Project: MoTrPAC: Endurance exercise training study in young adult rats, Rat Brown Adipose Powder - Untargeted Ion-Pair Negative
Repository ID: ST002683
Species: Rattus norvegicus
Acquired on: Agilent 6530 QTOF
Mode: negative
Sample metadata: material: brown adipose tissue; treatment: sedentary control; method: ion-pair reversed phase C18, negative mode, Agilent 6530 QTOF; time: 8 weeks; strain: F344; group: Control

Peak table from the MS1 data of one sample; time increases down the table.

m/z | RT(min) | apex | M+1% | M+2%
443.036 | 3.87 | 3.5e3 | - | -
425.063 | 3.87 | 2.9e3 | - | -
134.895 | 3.89 | 2.7e3 | - | -
440.028 | 3.89 | 2.5e3 | - | -
394.961 | 3.92 | 2.5e3 | - | -
412.934 | 3.94 | 2.7e3 | - | -
216.854 | 3.95 | 4.8e3 | - | -
236.972 | 3.97 | 5.7e3 | 18 | -
574.948 | 3.97 | 2.9e3 | 56 | -
598.957 | 3.97 | 2.7e3 | - | -
440.968 | 3.97 | 2.3e3 | - | -
534.928 | 3.97 | 2.2e3 | 51 | -
398.982 | 3.99 | 6.3e3 | - | -
456.995 | 3.99 | 3.7e3 | - | -
611.923 | 3.99 | 2.3e3 | - | -
450.920 | 3.99 | 2.1e3 | - | -
392.965 | 4.00 | 5.6e3 | - | -
516.955 | 4.00 | 4.1e3 | - | -
491.966 | 4.00 | 2.4e3 | - | -
510.931 | 4.00 | 2.3e3 | - | -
580.985 | 4.00 | 2.2e3 | - | -
296.900 | 4.00 | 2.2e3 | - | -
422.997 | 4.02 | 3.6e3 | - | -
318.975 | 4.02 | 2.6e3 | - | -
510.937 | 4.02 | 2.2e3 | - | -
556.970 | 4.04 | 3.8e3 | - | -
576.938 | 4.04 | 2.7e3 | - | -
299.006 | 4.05 | 8.2e3 | - | -
416.979 | 4.05 | 3.2e3 | - | -
316.979 | 4.07 | 5.3e3 | - | -
347.946 | 4.07 | 4.0e3 | - | -
340.994 | 4.09 | 3.0e3 | - | -
232.870 | 4.10 | 4.3e3 | - | -
374.993 | 4.12 | 5.4e3 | 20 | -
529.924 | 4.14 | 4.7e3 | - | -
492.945 | 4.14 | 2.9e3 | - | -
532.922 | 4.14 | 2.1e3 | - | -
463.012 | 4.15 | 3.7e3 | - | -
353.963 | 4.15 | 2.4e3 | - | -
531.916 | 4.15 | 2.4e3 | - | -
